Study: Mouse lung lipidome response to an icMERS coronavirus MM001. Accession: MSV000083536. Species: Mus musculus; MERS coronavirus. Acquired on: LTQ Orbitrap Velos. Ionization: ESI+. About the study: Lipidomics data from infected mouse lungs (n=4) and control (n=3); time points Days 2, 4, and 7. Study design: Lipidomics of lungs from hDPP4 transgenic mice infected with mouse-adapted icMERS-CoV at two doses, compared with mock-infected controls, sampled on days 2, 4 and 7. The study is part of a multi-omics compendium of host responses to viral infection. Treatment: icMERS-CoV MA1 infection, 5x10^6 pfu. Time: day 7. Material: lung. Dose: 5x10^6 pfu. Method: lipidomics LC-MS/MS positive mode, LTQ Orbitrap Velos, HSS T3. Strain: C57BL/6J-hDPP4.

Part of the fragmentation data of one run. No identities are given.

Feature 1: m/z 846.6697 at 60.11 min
184.0597 11
399.2963 5
660.7814 5
661.7562 100
705.6802 10
723.5852 21
787.7050 27
788.6720 4
803.7810 4
828.8683 4

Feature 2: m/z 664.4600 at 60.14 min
309.2789 6
311.2944 7
439.2022 9
440.2064 18
495.2663 41
496.2693 100
551.3282 16
552.3315 69
608.3944 29
664.4565 6

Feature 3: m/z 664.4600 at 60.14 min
551.5102 3
552.4604 12
607.5275 13
608.5042 100
609.1275 4
629.6710 3
646.6790 3
647.6821 8

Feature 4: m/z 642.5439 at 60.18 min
261.2834 3
357.7377 4
385.4243 100
470.6880 3
578.5789 4
584.7634 4
596.6932 3
624.6992 61
625.6848 60
633.1453 3

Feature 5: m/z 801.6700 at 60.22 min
184.0485 100
185.0513 24
186.0466 9
658.8079 3
660.8043 14
742.7233 2
783.8225 28

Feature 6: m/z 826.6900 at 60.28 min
184.1075 100
185.1068 17
186.1583 6
442.4239 6
505.3858 4
685.7208 57
703.7711 9
767.7037 12
783.6638 81
808.8176 37

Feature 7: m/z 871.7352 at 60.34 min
184.1432 6
685.9170 7
686.7797 100
748.7217 3
811.8511 5
812.7131 13
813.8523 13
853.9951 6
854.8691 3
863.0800 3

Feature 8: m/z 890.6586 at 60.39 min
184.0364 100
526.3832 3
604.5143 5
705.7351 5
707.7800 5
759.7328 5
773.8542 5
830.7013 16
831.7424 33
872.8448 5

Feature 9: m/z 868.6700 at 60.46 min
184.0329 100
185.0237 23
186.0154 10
583.5767 2
683.6945 29
809.7194 3

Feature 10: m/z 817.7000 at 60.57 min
124.9998 4
184.0731 100
185.0767 36
186.0774 34
187.0809 8

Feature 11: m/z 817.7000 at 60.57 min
184.0518 100
185.1388 45
186.0759 37
187.0645 9
797.9192 3
799.8835 42

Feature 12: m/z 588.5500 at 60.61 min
250.2524 11
262.2526 100
280.2635 17
283.2632 3
476.3978 2

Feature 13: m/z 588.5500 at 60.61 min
283.3426 4
314.3600 23
476.6517 3
552.5392 3
553.6461 39
558.7866 19
569.7296 5
570.7411 100
571.7017 35

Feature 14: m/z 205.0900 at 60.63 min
111.9133 34
134.9544 34
141.0233 37
163.9680 100
205.0890 50

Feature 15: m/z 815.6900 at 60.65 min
184.0763 100
185.0681 26
186.0701 9
797.7953 31

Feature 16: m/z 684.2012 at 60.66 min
149.0449 32
221.0842 38
225.0428 30
239.0947 20
285.0098 22
299.0619 17
341.0182 61
355.0700 62
359.0285 100
429.0886 37

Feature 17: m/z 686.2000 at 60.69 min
221.0840 47
341.0174 47
343.0159 49
355.0695 64
357.0678 78
359.0280 79
360.0286 41
361.0262 88
429.0880 50
431.0866 100

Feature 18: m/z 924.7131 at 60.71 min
595.7457 50
608.6743 45
632.7178 60
633.7682 62
650.7278 52
651.7596 44
866.8702 57
872.0273 83
889.9021 79
907.9343 100

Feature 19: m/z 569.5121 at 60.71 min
97.1013 7
268.2691 7
269.2700 4
296.3305 9
300.3258 100
301.3291 43
312.3260 7
381.8386 4
550.5902 6
551.6017 5

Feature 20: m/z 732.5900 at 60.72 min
184.0974 30
340.3871 9
364.3356 10
365.3511 11
392.4087 30
393.3924 40
394.3748 15
591.7068 100
713.6947 9
714.7327 9

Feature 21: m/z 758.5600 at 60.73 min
184.0636 100
364.3306 5
365.4110 7
366.3633 4
368.4371 5
390.3722 18
391.3575 30
392.3466 19
617.7262 36
740.7502 16

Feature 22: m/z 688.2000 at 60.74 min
343.0162 56
357.0676 95
358.0676 46
360.0283 41
361.0259 96
362.0263 45
363.0247 48
431.0872 100
432.0862 53
433.0853 78

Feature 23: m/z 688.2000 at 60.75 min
341.3290 18
342.4254 22
343.1998 15
357.1266 21
429.1318 14
430.1615 24
431.1195 100
432.1406 56
433.1064 87
671.8223 20

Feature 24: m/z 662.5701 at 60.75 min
313.3816 16
315.3824 3
339.3979 4
389.4266 11
627.7183 19
645.6970 100

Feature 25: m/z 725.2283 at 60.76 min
361.3961 38
362.3981 10
364.3682 100
365.3805 36
440.4280 3
584.6620 3
627.7518 17
666.7299 4
706.6680 19
707.7773 13

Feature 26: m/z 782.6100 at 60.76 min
184.0742 11
362.3553 3
390.3879 3
392.3983 6
393.3523 8
420.4189 11
421.4249 18
422.4200 10
641.6945 100
764.7426 8

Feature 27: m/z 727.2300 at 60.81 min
364.4107 65
390.4554 33
453.3839 27
454.1957 32
586.7260 100
596.8766 97
629.7917 31
668.8730 32
708.7737 31
709.8918 75

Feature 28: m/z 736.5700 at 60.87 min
184.0734 100
185.0771 24
186.0777 11
264.2688 6

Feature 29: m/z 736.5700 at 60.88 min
184.0997 100
185.0926 30
186.0498 16
437.4078 3
603.7147 3
612.7610 24
719.3109 9

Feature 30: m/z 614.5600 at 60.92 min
314.3628 37
315.3629 22
339.3846 17
340.3957 26
357.0657 6
468.6883 7
469.6537 13
579.6779 74
596.6932 46
597.6833 100
